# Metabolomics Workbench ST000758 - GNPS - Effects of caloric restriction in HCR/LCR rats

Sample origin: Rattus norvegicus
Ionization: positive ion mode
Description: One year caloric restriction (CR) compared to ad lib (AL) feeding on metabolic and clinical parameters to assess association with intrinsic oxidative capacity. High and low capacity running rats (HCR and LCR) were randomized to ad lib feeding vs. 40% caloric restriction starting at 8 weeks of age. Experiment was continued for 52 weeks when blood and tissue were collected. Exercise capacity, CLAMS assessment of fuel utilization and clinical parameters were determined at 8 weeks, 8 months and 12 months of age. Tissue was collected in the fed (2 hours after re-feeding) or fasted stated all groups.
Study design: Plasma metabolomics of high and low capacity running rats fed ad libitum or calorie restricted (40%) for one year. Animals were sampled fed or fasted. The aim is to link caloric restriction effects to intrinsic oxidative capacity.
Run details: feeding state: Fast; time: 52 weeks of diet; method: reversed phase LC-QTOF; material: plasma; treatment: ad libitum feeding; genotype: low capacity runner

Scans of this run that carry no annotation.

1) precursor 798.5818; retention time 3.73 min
**S [> 30 %]** 391.282
**M [10–30 %]** 149.023 / 780.545
**W [≤ 10 %]** 167.034 / 184.072 / 261.146 / 279.159 / 408.303 / 762.536

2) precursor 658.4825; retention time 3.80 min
**S [> 30 %]** 658.483
**M [10–30 %]** 177.090
**W [≤ 10 %]** 367.332 / 369.351 / 383.323 / 459.254 / 465.357 / 479.330 / 623.457 / 641.391

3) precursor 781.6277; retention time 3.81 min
**S [> 30 %]** 381.296
**M [10–30 %]** 781.622
**W [≤ 10 %]** 184.072 / 708.386 / 763.514 / 763.547 / 764.472 / 764.531

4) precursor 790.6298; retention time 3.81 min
**S [> 30 %]** 184.072 / 400.355
**M [10–30 %]** 690.463 / 772.540
**W [≤ 10 %]** 650.434

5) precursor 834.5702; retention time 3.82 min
**S [> 30 %]** 817.540 / 834.567
**M [10–30 %]** 761.478
**W [≤ 10 %]** 219.172 / 427.315 / 470.226 / 576.263 / 632.327 / 660.397 / 688.390

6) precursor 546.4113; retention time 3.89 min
**S [> 30 %]** 369.351
**W [≤ 10 %]** 219.205 / 259.245 / 287.277 / 295.220 / 383.331 / 427.297 / 487.274

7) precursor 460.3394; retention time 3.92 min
**S [> 30 %]** 387.254 / 443.312
**M [10–30 %]** 195.138 / 331.188
**W [≤ 10 %]** 149.131 / 233.154 / 233.178 / 313.173 / 425.290 / 425.314

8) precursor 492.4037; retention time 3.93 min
**S [> 30 %]** 102.128 / 363.170 / 475.295 / 492.397
**M [10–30 %]** 251.043 / 307.110 / 419.232
**W [≤ 10 %]** 60.082 / 100.113 / 457.341

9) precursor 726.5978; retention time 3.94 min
**S [> 30 %]** 391.282
**M [10–30 %]** 149.023 / 279.158
**W [≤ 10 %]** 167.033 / 261.146 / 336.322 / 369.346 / 383.327 / 397.292 / 416.314

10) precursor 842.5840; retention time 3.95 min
**S [> 30 %]** 806.566 / 824.571 / 842.582
**M [10–30 %]** 184.073

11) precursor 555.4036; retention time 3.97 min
**S [> 30 %]** 383.328
**M [10–30 %]** 538.369
**W [≤ 10 %]** 356.074 / 372.097 / 404.311 / 520.354

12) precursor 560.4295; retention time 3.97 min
**S [> 30 %]** 369.348
**M [10–30 %]** 560.424
**W [≤ 10 %]** 203.176 / 367.339 / 385.338 / 501.316 / 543.399

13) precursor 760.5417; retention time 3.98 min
**S [> 30 %]** 742.531 / 760.547
**M [10–30 %]** 184.072
**W [≤ 10 %]** 177.087 / 219.175 / 370.372

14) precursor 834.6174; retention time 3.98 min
**S [> 30 %]** 184.072 / 259.133 / 315.192 / 371.256 / 391.280 / 816.562
**M [10–30 %]** 203.067 / 444.335 / 651.452 / 775.422

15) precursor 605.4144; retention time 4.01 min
**S [> 30 %]** 605.412
**M [10–30 %]** 369.350 / 370.355
**W [≤ 10 %]** 237.075 / 368.336 / 384.336 / 588.368 / 588.435 / 603.463

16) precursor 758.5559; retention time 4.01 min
**S [> 30 %]** 184.072 / 740.519
**W [≤ 10 %]** 333.203 / 355.061 / 369.351 / 369.371 / 370.349 / 414.262 / 723.519

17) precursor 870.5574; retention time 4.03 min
**S [> 30 %]** 852.543 / 870.552
**M [10–30 %]** 184.073
**W [≤ 10 %]** 687.483 / 811.474 / 834.583

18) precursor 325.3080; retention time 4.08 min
**S [> 30 %]** 180.172 / 208.166 / 226.178 / 308.258 / 325.310
**M [10–30 %]** 55.061 / 71.090 / 81.073 / 93.072 / 239.087

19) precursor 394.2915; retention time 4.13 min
**S [> 30 %]** 149.023 / 150.025 / 151.029 / 195.124 / 377.327 / 394.293
**M [10–30 %]** 59.066 / 89.059 / 152.030 / 281.168

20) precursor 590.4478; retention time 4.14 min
**S [> 30 %]** 369.350 / 590.448
**M [10–30 %]** 573.414
**W [≤ 10 %]** 104.110 / 147.126 / 161.133 / 200.236 / 367.332 / 367.352 / 573.369

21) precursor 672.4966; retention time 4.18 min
**S [> 30 %]** 672.498
**M [10–30 %]** 177.091 / 369.350
**W [≤ 10 %]** 184.075 / 383.332 / 459.260 / 479.384 / 637.461 / 655.423 / 655.480

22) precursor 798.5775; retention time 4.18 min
**S [> 30 %]** 391.283
**M [10–30 %]** 149.023 / 780.546
**W [≤ 10 %]** 167.034 / 184.073 / 261.148 / 279.159 / 408.307

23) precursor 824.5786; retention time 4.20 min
**S [> 30 %]** 806.559 / 824.573
**M [10–30 %]** 184.074
**W [≤ 10 %]** 674.435

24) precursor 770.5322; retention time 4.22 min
**S [> 30 %]** 752.518 / 770.528
**M [10–30 %]** 184.073
**W [≤ 10 %]** 367.341 / 369.347 / 370.338 / 383.327 / 385.332 / 709.435 / 735.564

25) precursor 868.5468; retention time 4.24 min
**S [> 30 %]** 832.577 / 850.584
**M [10–30 %]** 184.072 / 685.475 / 700.471 / 809.467
**W [≤ 10 %]** 425.301

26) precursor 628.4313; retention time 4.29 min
**S [> 30 %]** 177.090 / 369.350 / 371.098 / 569.353 / 611.429
**M [10–30 %]** 355.067 / 383.327 / 415.236 / 467.373
**W [≤ 10 %]** 223.063

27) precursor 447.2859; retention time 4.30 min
**S [> 30 %]** 447.280
**W [≤ 10 %]** 111.044 / 301.004 / 348.320 / 369.240 / 389.350 / 401.346 / 412.350 / 430.345 / 431.074

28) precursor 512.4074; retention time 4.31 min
**S [> 30 %]** 88.113 / 369.239 / 425.302 / 512.407
**M [10–30 %]** 341.245
**W [≤ 10 %]** 245.153 / 285.184 / 313.171 / 327.200 / 351.262

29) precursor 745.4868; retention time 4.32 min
**S [> 30 %]** 219.174 / 745.482
**M [10–30 %]** 728.470
**W [≤ 10 %]** 163.111 / 203.142

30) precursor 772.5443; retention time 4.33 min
**S [> 30 %]** 772.541
**M [10–30 %]** 184.073 / 754.533
**W [≤ 10 %]** 369.350 / 383.324 / 712.421 / 719.534 / 755.544
